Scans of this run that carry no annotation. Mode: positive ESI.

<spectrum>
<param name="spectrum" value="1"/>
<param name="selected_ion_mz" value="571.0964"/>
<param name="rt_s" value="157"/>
<mz>226.009 279.078 293.002 294.006 301.062 302.064 303.059</mz>
<RelativeIntensity>3 4 16 3 100 17 4</RelativeIntensity>
</spectrum>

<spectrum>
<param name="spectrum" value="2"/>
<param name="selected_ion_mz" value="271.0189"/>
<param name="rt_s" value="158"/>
<mz>65.005 80.018 92.020 93.023 108.017 109.020 110.033 116.001 155.989 156.993</mz>
<RelativeIntensity>5 3 52 2 100 6 6 12 75 5</RelativeIntensity>
</spectrum>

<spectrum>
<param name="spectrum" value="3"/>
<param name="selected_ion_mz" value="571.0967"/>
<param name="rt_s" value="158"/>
<mz>226.009 279.080 293.002 301.062 302.064 303.059</mz>
<RelativeIntensity>3 2 17 100 15 7</RelativeIntensity>
</spectrum>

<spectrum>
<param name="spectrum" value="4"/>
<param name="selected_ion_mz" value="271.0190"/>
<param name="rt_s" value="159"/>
<mz>65.005 80.018 92.020 93.023 108.017 109.021 110.032 116.001 155.989 156.992</mz>
<RelativeIntensity>6 3 52 3 100 6 7 12 63 4</RelativeIntensity>
</spectrum>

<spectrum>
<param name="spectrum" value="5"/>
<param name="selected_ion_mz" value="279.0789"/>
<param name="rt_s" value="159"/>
<mz>92.020 93.026 95.031 108.017 109.020 122.046 123.052 124.062 125.045 125.064 155.990 156.992 186.014 204.026 205.028 213.096 214.099 279.079</mz>
<RelativeIntensity>22 3 5 62 3 7 3 100 3 5 47 4 25 52 3 21 3 10</RelativeIntensity>
</spectrum>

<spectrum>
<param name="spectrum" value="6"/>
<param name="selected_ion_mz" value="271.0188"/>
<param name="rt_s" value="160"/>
<mz>65.005 68.016 92.020 93.022 96.015 108.017 109.020 110.033 116.001 155.989 156.990 157.985 177.955 198.075</mz>
<RelativeIntensity>7 3 54 3 3 100 6 9 10 64 4 3 3 4</RelativeIntensity>
</spectrum>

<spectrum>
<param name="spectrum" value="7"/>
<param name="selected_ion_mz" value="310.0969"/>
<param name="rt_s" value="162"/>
<mz>182.040 210.039 210.072 211.039 211.080 238.071 239.075 282.063 283.066 310.097</mz>
<RelativeIntensity>6 14 9 2 2 100 12 23 3 41</RelativeIntensity>
</spectrum>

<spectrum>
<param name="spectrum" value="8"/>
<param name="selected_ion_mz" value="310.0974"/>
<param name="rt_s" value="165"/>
<mz>182.042 210.037 210.074 211.042 211.078 238.071 239.074 282.064 283.066 310.096</mz>
<RelativeIntensity>8 29 18 4 3 100 17 48 6 47</RelativeIntensity>
</spectrum>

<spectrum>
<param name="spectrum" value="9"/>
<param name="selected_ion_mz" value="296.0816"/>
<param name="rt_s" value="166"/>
<mz>120.018 167.054 180.061 183.987 200.052 236.058 268.047 268.085 296.081</mz>
<RelativeIntensity>8 6 5 10 9 41 21 8 100</RelativeIntensity>
</spectrum>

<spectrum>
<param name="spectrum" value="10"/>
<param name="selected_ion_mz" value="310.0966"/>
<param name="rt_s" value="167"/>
<mz>182.040 183.046 210.038 210.074 211.042 211.082 236.056 238.070 239.073 254.065 282.064 283.067 310.097</mz>
<RelativeIntensity>16 2 38 21 4 2 3 100 15 2 59 9 44</RelativeIntensity>
</spectrum>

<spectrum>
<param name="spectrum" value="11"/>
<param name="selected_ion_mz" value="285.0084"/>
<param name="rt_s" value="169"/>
<mz>65.006 92.020 108.017 109.020 110.034 120.029 129.992 131.989 155.989 156.991 157.986</mz>
<RelativeIntensity>5 40 100 5 8 2 9 4 89 5 3</RelativeIntensity>
</spectrum>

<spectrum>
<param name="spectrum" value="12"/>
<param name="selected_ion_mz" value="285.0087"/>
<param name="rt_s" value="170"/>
<mz>65.005 80.018 92.020 93.024 108.017 109.020 110.033 129.992 131.990 155.989 156.992 157.986</mz>
<RelativeIntensity>5 3 50 3 100 6 6 10 3 74 4 2</RelativeIntensity>
</spectrum>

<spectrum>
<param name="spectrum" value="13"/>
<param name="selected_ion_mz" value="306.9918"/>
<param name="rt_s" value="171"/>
<mz>65.006 108.017 129.995 155.992 182.043 210.037 210.073 238.071 239.074 249.993 282.065 283.068</mz>
<RelativeIntensity>5 9 5 6 8 22 31 100 10 6 49 8</RelativeIntensity>
</spectrum>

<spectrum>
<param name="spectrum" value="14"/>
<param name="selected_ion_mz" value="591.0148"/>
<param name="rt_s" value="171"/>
<mz>155.989 285.009 287.004 306.992 307.995 308.989 309.993 322.958 325.003 340.968 358.981 376.991 378.986</mz>
<RelativeIntensity>15 9 4 100 11 29 4 3 5 3 5 11 4</RelativeIntensity>
</spectrum>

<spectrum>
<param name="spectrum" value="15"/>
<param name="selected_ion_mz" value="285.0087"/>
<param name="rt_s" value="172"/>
<mz>65.005 80.018 92.020 93.023 108.017 109.020 110.033 129.992 131.989 155.989 156.992</mz>
<RelativeIntensity>5 3 51 3 100 5 7 10 3 75 4</RelativeIntensity>
</spectrum>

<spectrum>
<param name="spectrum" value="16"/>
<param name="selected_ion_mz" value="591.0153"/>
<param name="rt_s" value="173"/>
<mz>108.018 155.989 285.008 286.009 287.005 306.992 307.995 308.989 309.990 322.956 325.003 340.968 358.978 376.993 378.990</mz>
<RelativeIntensity>3 17 7 2 4 100 18 31 4 3 4 3 7 8 4</RelativeIntensity>
</spectrum>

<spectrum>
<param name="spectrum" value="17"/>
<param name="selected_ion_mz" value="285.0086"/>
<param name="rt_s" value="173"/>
<mz>65.005 80.018 92.020 93.024 108.017 109.020 110.033 129.992 131.990 155.989 156.993 157.987</mz>
<RelativeIntensity>5 3 49 3 100 5 7 11 2 62 3 2</RelativeIntensity>
</spectrum>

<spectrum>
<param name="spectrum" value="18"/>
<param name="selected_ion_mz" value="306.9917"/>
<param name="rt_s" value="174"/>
<mz>182.039 210.037 210.074 238.071 239.073 282.063 283.066</mz>
<RelativeIntensity>9 16 19 100 5 38 6</RelativeIntensity>
</spectrum>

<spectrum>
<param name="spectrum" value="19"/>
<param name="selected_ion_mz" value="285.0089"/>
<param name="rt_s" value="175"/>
<mz>65.006 80.019 92.020 93.023 108.017 109.019 110.032 129.992 131.988 155.989 156.990 184.055</mz>
<RelativeIntensity>3 3 46 3 100 5 7 13 2 72 3 3</RelativeIntensity>
</spectrum>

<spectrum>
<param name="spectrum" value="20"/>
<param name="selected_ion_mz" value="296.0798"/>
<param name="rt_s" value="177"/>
<mz>130.978 200.052 236.054 237.061 240.051 268.047 268.081 296.080</mz>
<RelativeIntensity>5 7 24 6 9 20 6 100</RelativeIntensity>
</spectrum>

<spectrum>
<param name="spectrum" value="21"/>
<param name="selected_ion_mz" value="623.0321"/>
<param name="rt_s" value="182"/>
<mz>269.924 289.932 329.949 331.943 351.953 353.947 373.957 393.963 413.971 415.967 455.983 457.980 475.989 477.986 540.004 541.007 558.015 623.032</mz>
<RelativeIntensity>4 6 5 10 8 5 4 23 14 12 19 7 20 36 100 8 29 97</RelativeIntensity>
</spectrum>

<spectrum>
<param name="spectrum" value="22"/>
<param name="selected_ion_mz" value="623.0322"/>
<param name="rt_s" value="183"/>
<mz>287.934 289.932 290.915 331.944 351.952 353.947 373.957 393.964 413.972 415.967 455.982 457.978 475.989 477.986 540.004 541.008 558.015 623.032</mz>
<RelativeIntensity>4 7 4 12 9 4 4 19 14 11 18 6 21 35 90 10 29 100</RelativeIntensity>
</spectrum>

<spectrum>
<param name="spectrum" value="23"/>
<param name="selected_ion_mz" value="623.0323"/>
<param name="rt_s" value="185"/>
<mz>289.931 291.928 331.945 351.950 353.947 373.956 393.964 395.959 413.971 415.967 455.983 457.978 475.992 477.985 540.004 541.007 558.015 623.032</mz>
<RelativeIntensity>6 5 12 9 4 5 22 4 15 13 20 7 21 36 98 11 33 100</RelativeIntensity>
</spectrum>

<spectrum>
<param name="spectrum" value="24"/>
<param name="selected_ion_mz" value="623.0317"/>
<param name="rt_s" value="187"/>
<mz>289.932 290.915 331.944 333.939 351.951 353.947 393.963 413.970 415.967 455.983 457.977 475.990 477.986 478.984 540.003 541.007 558.016 623.032</mz>
<RelativeIntensity>7 4 12 4 9 5 22 12 14 18 6 21 37 5 96 11 29 100</RelativeIntensity>
</spectrum>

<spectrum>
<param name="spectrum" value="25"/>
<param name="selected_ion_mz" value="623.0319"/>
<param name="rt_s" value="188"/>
<mz>269.923 289.932 290.915 331.944 351.952 353.947 393.964 395.960 413.972 415.966 455.983 457.978 475.990 477.985 540.004 541.007 558.015 623.032</mz>
<RelativeIntensity>5 6 5 11 8 5 23 5 14 13 19 6 22 36 92 11 29 100</RelativeIntensity>
</spectrum>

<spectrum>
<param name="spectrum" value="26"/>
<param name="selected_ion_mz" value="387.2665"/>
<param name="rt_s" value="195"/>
<mz>178.100 196.112 205.113 206.117 223.124</mz>
<RelativeIntensity>29 4 100 12 3</RelativeIntensity>
</spectrum>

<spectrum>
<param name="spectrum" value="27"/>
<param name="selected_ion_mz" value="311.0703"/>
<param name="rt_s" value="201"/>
<mz>92.020 108.017 109.020 127.025 141.029 154.039 155.046 155.989 156.055 157.027 157.058 173.038 218.006 230.064 245.088 311.070</mz>
<RelativeIntensity>14 36 2 4 4 10 6 39 100 2 6 8 10 4 12 18</RelativeIntensity>
</spectrum>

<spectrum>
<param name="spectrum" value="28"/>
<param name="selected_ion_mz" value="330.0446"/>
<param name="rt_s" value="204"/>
<mz>108.017 127.024 148.986 154.041 155.989 156.055 170.031 230.060 311.070</mz>
<RelativeIntensity>75 20 20 35 75 83 34 21 100</RelativeIntensity>
</spectrum>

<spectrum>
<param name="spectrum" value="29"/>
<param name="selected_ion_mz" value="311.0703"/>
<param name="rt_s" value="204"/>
<mz>92.020 108.017 109.020 110.032 127.026 141.030 154.039 155.046 155.989 156.055 156.992 157.027 157.058 173.038 218.007 230.064 245.089 311.070</mz>
<RelativeIntensity>17 41 2 2 4 5 11 6 33 100 2 3 6 9 8 5 11 13</RelativeIntensity>
</spectrum>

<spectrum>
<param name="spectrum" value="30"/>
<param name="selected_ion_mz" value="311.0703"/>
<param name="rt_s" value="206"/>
<mz>92.020 108.017 109.021 127.024 141.029 154.039 155.045 155.990 156.055 157.027 157.057 173.038 218.005 230.065 238.070 245.090 282.063 311.071</mz>
<RelativeIntensity>15 42 3 4 6 13 7 37 100 3 7 7 8 6 4 10 4 15</RelativeIntensity>
</spectrum>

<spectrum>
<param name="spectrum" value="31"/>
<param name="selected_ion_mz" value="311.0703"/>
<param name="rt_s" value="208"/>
<mz>92.020 108.017 141.031 154.041 155.989 156.054 157.028 157.058 173.040 210.037 210.074 218.005 230.064 238.071 239.075 245.090 282.066 311.070</mz>
<RelativeIntensity>24 43 7 10 27 100 3 5 6 7 5 7 4 10 6 12 7 12</RelativeIntensity>
</spectrum>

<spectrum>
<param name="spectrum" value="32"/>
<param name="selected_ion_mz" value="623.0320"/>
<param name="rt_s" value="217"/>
<mz>269.924 287.935 289.931 291.926 331.944 333.941 351.951 393.964 413.971 415.966 455.982 457.980 475.990 477.985 540.004 541.008 558.015 623.031</mz>
<RelativeIntensity>5 4 9 4 11 5 9 21 14 13 19 7 20 39 100 10 29 100</RelativeIntensity>
</spectrum>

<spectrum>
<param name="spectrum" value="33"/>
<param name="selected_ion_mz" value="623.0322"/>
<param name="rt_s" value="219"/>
<mz>287.935 289.933 331.945 351.951 393.964 395.961 413.971 415.965 455.983 457.977 475.989 477.986 540.004 541.006 558.015 559.017 623.032</mz>
<RelativeIntensity>4 7 10 8 21 4 13 13 19 5 21 34 85 10 26 4 100</RelativeIntensity>
</spectrum>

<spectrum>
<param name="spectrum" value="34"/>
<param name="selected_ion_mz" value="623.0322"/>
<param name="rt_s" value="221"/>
<mz>125.967 269.924 289.931 331.944 351.952 353.947 373.957 393.964 413.972 415.967 455.983 457.981 475.990 477.985 540.004 541.006 558.015 623.032</mz>
<RelativeIntensity>5 5 7 11 10 5 4 22 14 14 17 6 20 34 90 10 29 100</RelativeIntensity>
</spectrum>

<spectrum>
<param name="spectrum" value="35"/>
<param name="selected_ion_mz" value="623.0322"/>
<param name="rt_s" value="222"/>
<mz>289.931 331.944 333.941 351.952 353.947 373.957 393.963 413.971 415.967 455.983 457.980 475.991 477.986 478.986 540.004 541.005 558.015 623.032</mz>
<RelativeIntensity>7 12 5 10 5 4 24 13 14 17 6 21 34 5 91 11 34 100</RelativeIntensity>
</spectrum>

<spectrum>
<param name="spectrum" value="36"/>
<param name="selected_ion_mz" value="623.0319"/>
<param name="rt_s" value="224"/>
<mz>289.931 290.916 291.928 331.946 351.951 373.957 393.965 413.972 415.967 455.983 457.979 475.991 477.986 478.987 540.005 541.005 558.016 623.032</mz>
<RelativeIntensity>6 5 4 10 7 5 22 13 12 18 5 21 35 4 91 10 29 100</RelativeIntensity>
</spectrum>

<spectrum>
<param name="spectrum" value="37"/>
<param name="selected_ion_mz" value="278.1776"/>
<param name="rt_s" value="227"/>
<mz>91.024 105.042 115.027 117.044 129.045 155.064 178.058 179.065 191.067 192.072 193.082 203.068 204.075 205.083 218.092 233.117 234.120 278.178</mz>
<RelativeIntensity>30 41 11 50 18 34 23 31 89 23 14 21 25 49 62 100 14 54</RelativeIntensity>
</spectrum>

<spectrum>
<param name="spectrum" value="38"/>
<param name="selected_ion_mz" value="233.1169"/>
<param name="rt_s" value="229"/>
<mz>91.024 105.042 115.028 117.043 129.045 155.063 178.057 179.064 190.058 191.066 192.073 203.068 204.075 205.083 217.085 218.092 219.096 233.117</mz>
<RelativeIntensity>44 29 13 32 12 24 31 12 14 79 25 83 64 55 45 100 16 60</RelativeIntensity>
</spectrum>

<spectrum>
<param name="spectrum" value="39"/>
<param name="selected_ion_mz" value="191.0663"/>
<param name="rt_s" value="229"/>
<mz>115.027 152.041 165.049 166.054 176.043 178.057 189.051 191.066</mz>
<RelativeIntensity>2 2 28 3 2 6 51 100</RelativeIntensity>
</spectrum>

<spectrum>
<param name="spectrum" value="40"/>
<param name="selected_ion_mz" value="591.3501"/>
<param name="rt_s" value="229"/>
<mz>91.025 105.042 117.044 233.116 234.120 278.177 279.181 280.184</mz>
<RelativeIntensity>2 2 3 14 3 100 21 2</RelativeIntensity>
</spectrum>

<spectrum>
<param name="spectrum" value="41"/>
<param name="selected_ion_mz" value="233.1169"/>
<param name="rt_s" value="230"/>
<mz>91.024 105.042 115.028 117.044 141.046 155.063 178.058 190.058 191.066 192.073 202.060 203.068 204.075 205.083 217.084 218.092 219.096 233.116</mz>
<RelativeIntensity>43 27 19 33 13 18 35 18 84 19 22 100 62 56 42 100 16 67</RelativeIntensity>
</spectrum>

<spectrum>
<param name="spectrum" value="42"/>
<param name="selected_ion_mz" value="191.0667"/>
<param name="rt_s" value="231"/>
<mz>91.024 115.027 152.038 165.048 166.054 177.047 178.057 189.051 191.067</mz>
<RelativeIntensity>1 2 3 32 5 2 10 59 100</RelativeIntensity>
</spectrum>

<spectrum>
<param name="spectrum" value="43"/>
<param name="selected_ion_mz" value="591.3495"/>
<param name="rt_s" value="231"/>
<mz>117.042 233.117 234.122 278.178 279.180</mz>
<RelativeIntensity>3 17 3 100 22</RelativeIntensity>
</spectrum>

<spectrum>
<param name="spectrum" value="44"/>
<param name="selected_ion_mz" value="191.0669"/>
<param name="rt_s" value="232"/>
<mz>115.029 152.038 165.047 178.058 189.050 191.067</mz>
<RelativeIntensity>4 3 30 6 57 100</RelativeIntensity>
</spectrum>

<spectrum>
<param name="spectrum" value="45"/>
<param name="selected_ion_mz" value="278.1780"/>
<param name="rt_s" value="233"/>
<mz>91.024 105.042 115.028 117.044 129.045 155.063 178.058 179.065 191.067 192.072 193.082 203.068 204.075 205.083 217.084 218.092 233.117 278.178</mz>
<RelativeIntensity>51 60 12 65 25 39 28 34 100 24 16 32 31 56 13 66 71 33</RelativeIntensity>
</spectrum>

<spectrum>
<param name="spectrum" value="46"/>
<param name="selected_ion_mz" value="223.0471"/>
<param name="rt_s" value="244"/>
<mz>150.999 190.983 191.983 192.980 196.962 207.015 208.995 209.999 210.989</mz>
<RelativeIntensity>10 60 15 10 7 75 100 13 16</RelativeIntensity>
</spectrum>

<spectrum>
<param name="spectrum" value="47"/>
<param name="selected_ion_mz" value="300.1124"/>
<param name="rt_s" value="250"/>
<mz>184.092 212.090 268.084 269.087 286.095</mz>
<RelativeIntensity>5 12 100 15 7</RelativeIntensity>
</spectrum>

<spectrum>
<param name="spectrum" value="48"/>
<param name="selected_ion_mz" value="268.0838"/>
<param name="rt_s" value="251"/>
<mz>156.058 184.092 185.095 196.093 212.090 213.093 240.086 268.083</mz>
<RelativeIntensity>2 68 9 2 53 5 2 100</RelativeIntensity>
</spectrum>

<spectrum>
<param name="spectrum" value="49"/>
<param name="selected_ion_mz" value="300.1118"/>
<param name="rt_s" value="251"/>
<mz>184.093 212.090 268.084 269.087 270.091 286.095</mz>
<RelativeIntensity>6 14 100 14 2 6</RelativeIntensity>
</spectrum>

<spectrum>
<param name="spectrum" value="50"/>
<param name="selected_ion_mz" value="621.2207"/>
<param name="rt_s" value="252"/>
<mz>289.932 322.095 323.098 331.945 351.951 393.964 413.971 415.965 455.983 457.978 475.990 477.986 540.004 541.006 558.015</mz>
<RelativeIntensity>2 100 18 4 3 7 6 5 7 2 9 14 39 4 13</RelativeIntensity>
</spectrum>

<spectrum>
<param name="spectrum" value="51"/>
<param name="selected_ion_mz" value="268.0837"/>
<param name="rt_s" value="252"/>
<mz>130.977 156.060 184.093 185.095 196.100 212.090 213.093 240.087 268.084</mz>
<RelativeIntensity>2 3 79 12 2 59 9 2 100</RelativeIntensity>
</spectrum>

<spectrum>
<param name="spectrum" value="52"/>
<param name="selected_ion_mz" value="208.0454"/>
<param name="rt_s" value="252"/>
<mz>184.094 196.537 197.042 206.177</mz>
<RelativeIntensity>77 100 29 31</RelativeIntensity>
</spectrum>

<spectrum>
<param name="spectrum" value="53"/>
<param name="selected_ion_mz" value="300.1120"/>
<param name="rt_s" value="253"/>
<mz>184.093 212.090 268.084 269.087 286.096</mz>
<RelativeIntensity>7 14 100 15 6</RelativeIntensity>
</spectrum>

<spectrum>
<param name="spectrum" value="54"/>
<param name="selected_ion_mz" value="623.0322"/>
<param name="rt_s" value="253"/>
<mz>269.923 289.932 322.095 323.098 324.101 331.946 351.952 393.965 413.971 415.966 455.984 457.980 475.989 477.985 540.005 541.007 558.014 623.032</mz>
<RelativeIntensity>2 2 100 17 2 5 3 9 5 6 7 3 8 17 43 4 13 48</RelativeIntensity>
</spectrum>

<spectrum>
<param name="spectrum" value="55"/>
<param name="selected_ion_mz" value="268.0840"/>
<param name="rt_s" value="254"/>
<mz>123.982 156.059 157.064 184.093 185.096 196.094 212.090 213.094 240.087 268.084</mz>
<RelativeIntensity>1 4 3 71 10 5 55 5 2 100</RelativeIntensity>
</spectrum>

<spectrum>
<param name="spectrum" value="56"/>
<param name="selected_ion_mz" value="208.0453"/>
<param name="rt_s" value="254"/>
<mz>130.978 184.095 196.537</mz>
<RelativeIntensity>41 100 44</RelativeIntensity>
</spectrum>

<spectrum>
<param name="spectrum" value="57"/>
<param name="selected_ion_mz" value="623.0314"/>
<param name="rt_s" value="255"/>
<mz>289.930 291.928 322.095 331.946 351.951 353.948 393.963 413.972 415.968 455.982 457.979 475.989 477.985 478.983 540.004 541.007 558.015 623.032</mz>
<RelativeIntensity>5 4 17 9 7 4 20 13 12 18 5 18 32 4 91 10 29 100</RelativeIntensity>
</spectrum>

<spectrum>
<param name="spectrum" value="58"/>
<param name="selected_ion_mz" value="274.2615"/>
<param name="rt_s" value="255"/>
<mz>70.032 88.046 89.050 102.064 106.058 117.043 191.073 212.221 230.234 231.234 256.249 257.252 274.261</mz>
<RelativeIntensity>3 8 1 3 6 1 1 1 3 1 19 2 100</RelativeIntensity>
</spectrum>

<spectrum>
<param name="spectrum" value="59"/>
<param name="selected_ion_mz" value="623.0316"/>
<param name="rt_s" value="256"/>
<mz>269.923 289.931 311.935 331.943 351.951 393.965 395.960 413.971 415.966 455.984 457.978 475.990 477.985 478.985 540.004 541.006 558.015 623.031</mz>
<RelativeIntensity>4 6 4 10 8 19 4 11 13 17 6 19 31 4 92 9 27 100</RelativeIntensity>
</spectrum>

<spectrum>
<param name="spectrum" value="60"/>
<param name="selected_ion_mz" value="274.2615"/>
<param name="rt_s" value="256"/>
<mz>70.031 88.045 106.059 117.042 191.067 230.229 233.116 256.251 274.261</mz>
<RelativeIntensity>2 10 13 3 3 2 2 17 100</RelativeIntensity>
</spectrum>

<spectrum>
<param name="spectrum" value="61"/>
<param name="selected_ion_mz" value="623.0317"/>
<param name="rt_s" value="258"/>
<mz>269.924 289.930 290.917 291.929 331.945 351.952 353.945 393.963 413.972 415.967 455.982 457.980 475.990 477.986 540.004 541.006 558.015 623.032</mz>
<RelativeIntensity>5 5 5 5 11 8 5 22 16 14 19 6 20 35 91 11 28 100</RelativeIntensity>
</spectrum>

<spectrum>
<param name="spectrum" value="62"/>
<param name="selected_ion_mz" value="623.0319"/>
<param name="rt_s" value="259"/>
<mz>125.967 289.931 290.915 331.944 351.952 373.957 393.965 395.961 413.970 415.967 455.983 457.980 475.990 477.986 540.004 541.005 558.015 623.031</mz>
<RelativeIntensity>5 6 6 10 9 5 24 5 12 13 18 7 19 35 94 9 30 100</RelativeIntensity>
</spectrum>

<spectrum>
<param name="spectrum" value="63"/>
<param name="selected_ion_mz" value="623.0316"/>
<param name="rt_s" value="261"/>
<mz>289.932 290.915 331.945 333.940 351.951 353.948 393.965 395.961 413.970 415.968 455.984 457.980 475.991 477.986 540.004 541.006 558.016 623.031</mz>
<RelativeIntensity>7 5 11 5 8 5 24 5 13 14 21 6 21 35 94 9 32 100</RelativeIntensity>
</spectrum>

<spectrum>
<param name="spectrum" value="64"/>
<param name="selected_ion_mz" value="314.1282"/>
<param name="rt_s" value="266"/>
<mz>184.093 212.090 268.084 269.087 286.096</mz>
<RelativeIntensity>4 10 100 16 5</RelativeIntensity>
</spectrum>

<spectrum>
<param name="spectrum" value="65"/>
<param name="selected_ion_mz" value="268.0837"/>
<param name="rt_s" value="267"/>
<mz>156.058 184.093 185.096 196.094 212.090 213.093 240.087 268.084</mz>
<RelativeIntensity>2 66 9 3 55 7 2 100</RelativeIntensity>
</spectrum>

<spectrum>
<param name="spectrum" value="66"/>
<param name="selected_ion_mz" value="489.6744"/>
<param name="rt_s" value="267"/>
<mz>268.084 305.071 314.076 319.088 328.092 329.095 333.103 334.105 342.109 343.111 344.106 388.101 489.674</mz>
<RelativeIntensity>8 2 10 8 28 3 35 4 100 10 2 2 15</RelativeIntensity>
</spectrum>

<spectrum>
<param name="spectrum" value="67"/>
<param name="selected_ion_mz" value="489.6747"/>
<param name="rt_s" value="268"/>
<mz>268.084 305.070 314.076 319.087 328.092 329.095 333.103 334.105 342.108 343.111 344.105 388.100 489.674</mz>
<RelativeIntensity>9 2 12 8 30 3 33 4 100 11 2 2 15</RelativeIntensity>
</spectrum>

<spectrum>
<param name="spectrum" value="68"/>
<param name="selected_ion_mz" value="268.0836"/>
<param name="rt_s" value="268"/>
<mz>156.059 184.093 185.096 196.093 212.090 213.094 240.087 268.084</mz>
<RelativeIntensity>2 71 9 2 58 7 2 100</RelativeIntensity>
</spectrum>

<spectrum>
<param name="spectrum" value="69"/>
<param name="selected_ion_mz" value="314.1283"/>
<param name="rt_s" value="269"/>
<mz>184.093 212.090 268.084 269.087 286.096</mz>
<RelativeIntensity>5 12 100 16 5</RelativeIntensity>
</spectrum>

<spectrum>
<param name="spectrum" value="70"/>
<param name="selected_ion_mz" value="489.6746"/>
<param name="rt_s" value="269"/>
<mz>268.084 305.072 314.076 319.087 328.092 329.095 333.103 334.105 342.108 343.112 344.106 388.099 489.674</mz>
<RelativeIntensity>8 2 11 8 30 3 35 4 100 11 2 2 16</RelativeIntensity>
</spectrum>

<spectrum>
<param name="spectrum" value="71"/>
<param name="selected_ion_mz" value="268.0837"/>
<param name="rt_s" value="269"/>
<mz>156.059 184.093 185.096 196.094 212.090 213.093 240.087 268.084</mz>
<RelativeIntensity>2 75 10 3 58 8 2 100</RelativeIntensity>
</spectrum>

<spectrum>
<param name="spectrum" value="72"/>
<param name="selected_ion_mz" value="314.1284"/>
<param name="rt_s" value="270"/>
<mz>184.093 212.090 268.084 269.087 270.090 286.096</mz>
<RelativeIntensity>5 12 100 15 2 5</RelativeIntensity>
</spectrum>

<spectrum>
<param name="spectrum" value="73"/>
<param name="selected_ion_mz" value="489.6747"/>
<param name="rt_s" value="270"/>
<mz>268.085 314.076 319.088 328.092 329.095 333.104 334.106 342.109 343.110 344.105 388.101 489.674</mz>
<RelativeIntensity>10 14 7 36 4 28 3 100 11 3 3 9</RelativeIntensity>
</spectrum>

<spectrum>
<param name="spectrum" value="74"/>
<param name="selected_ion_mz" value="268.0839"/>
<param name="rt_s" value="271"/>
<mz>156.059 184.093 185.097 196.094 212.090 213.094 240.086 268.084</mz>
<RelativeIntensity>4 89 9 2 68 9 2 100</RelativeIntensity>
</spectrum>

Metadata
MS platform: impact HD
Study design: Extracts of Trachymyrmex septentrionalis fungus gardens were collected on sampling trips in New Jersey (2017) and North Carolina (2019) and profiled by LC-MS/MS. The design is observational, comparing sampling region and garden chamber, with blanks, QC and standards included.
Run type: blank
Project: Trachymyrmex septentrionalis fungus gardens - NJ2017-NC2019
